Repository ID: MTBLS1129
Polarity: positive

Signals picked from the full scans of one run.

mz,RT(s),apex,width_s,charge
594.969,243,1.7e5,2,1
595.369,243,1.5e5,2,1
594.380,243,1.4e5,2,-
593.979,243,1.2e5,2,-
738.216,243,1.1e5,2,2
739.453,243,1.0e5,2,-
595.569,243,8.4e4,2,1
739.200,243,7.3e4,2,-
737.963,243,7.3e4,2,2
594.579,243,6.0e4,2,-
603.977,244,2.5e5,2,-
602.981,244,1.9e5,2,-
604.178,244,1.7e5,2,1
603.182,244,1.7e5,2,-
749.223,244,1.3e5,2,-
602.780,244,1.2e5,2,-
750.457,244,1.1e5,3,2
603.383,244,7.5e4,2,-
748.971,244,7.4e4,2,2
992.611,244,6.1e4,2,3
603.775,244,1.9e5,2,-
604.973,244,1.5e5,2,-
613.774,244,1.4e5,2,-
611.584,244,1.1e5,3,-
604.770,244,1.0e5,2,-
604.378,244,9.9e4,2,-
613.184,244,9.0e4,2,-
612.191,244,8.0e4,2,-
750.210,244,7.8e4,2,2
759.974,244,7.4e4,2,2
599.579,244,6.5e4,2,-
611.790,244,2.1e5,3,-
612.981,244,1.9e5,2,-
612.577,244,1.7e5,2,-
611.989,244,1.7e5,2,-
760.228,244,1.2e5,2,2
761.469,244,1.1e5,2,-
613.975,244,1.1e5,2,-
613.569,244,1.1e5,2,-
761.216,244,8.0e4,2,2
621.586,245,2.6e5,2,1
612.778,245,2.5e5,3,-
620.596,245,2.4e5,2,-
621.787,245,2.0e5,2,-
621.388,245,1.9e5,2,-
620.797,245,1.7e5,2,-
771.235,245,1.3e5,2,2
620.392,245,1.2e5,2,-
772.473,245,1.2e5,2,-
621.987,245,1.1e5,2,-
622.380,245,1.0e5,3,-
622.779,245,1.0e5,3,-
620.996,245,8.8e4,2,-
770.982,245,7.9e4,2,2
772.223,245,7.9e4,2,2
630.392,245,2.5e5,2,-
630.190,245,1.9e5,2,-
630.589,245,1.8e5,3,1
629.604,245,1.7e5,2,-
782.238,245,1.2e5,2,2
630.791,245,9.2e4,2,1
629.801,245,8.8e4,3,-
528.330,245,7.6e4,2,3
783.230,245,7.5e4,2,2
781.988,245,7.4e4,2,2
528.162,245,6.2e4,3,3
629.402,245,2.1e5,2,-
631.387,245,1.4e5,2,-
629.198,245,1.2e5,2,-
783.477,245,1.1e5,2,1
631.185,245,1.0e5,2,-
639.989,245,9.0e4,2,-
529.158,245,8.0e4,2,-
792.999,245,7.5e4,2,2
794.234,245,7.3e4,2,2
635.790,245,6.4e4,2,1
639.199,246,2.7e5,2,-
638.206,246,2.2e5,2,-
639.395,246,1.9e5,2,1
638.999,246,1.7e5,3,-
638.408,246,1.6e5,2,-
640.191,246,1.4e5,2,-
793.244,246,1.1e5,2,2
794.487,246,1.1e5,2,-
535.669,246,1.1e5,2,-
638.608,246,8.8e4,2,-
639.597,246,8.3e4,2,-
536.496,246,8.1e4,2,-
535.502,246,7.5e4,2,3
634.799,246,6.7e4,2,-
640.593,246,6.6e4,2,-
648.003,246,2.5e5,2,-
647.013,246,2.0e5,2,-
648.201,246,2.0e5,2,1
647.211,246,1.7e5,2,-
648.993,246,1.6e5,2,-
647.803,246,1.5e5,2,-
543.006,246,1.5e5,2,-
804.253,246,1.1e5,2,2
543.835,246,1.1e5,2,3
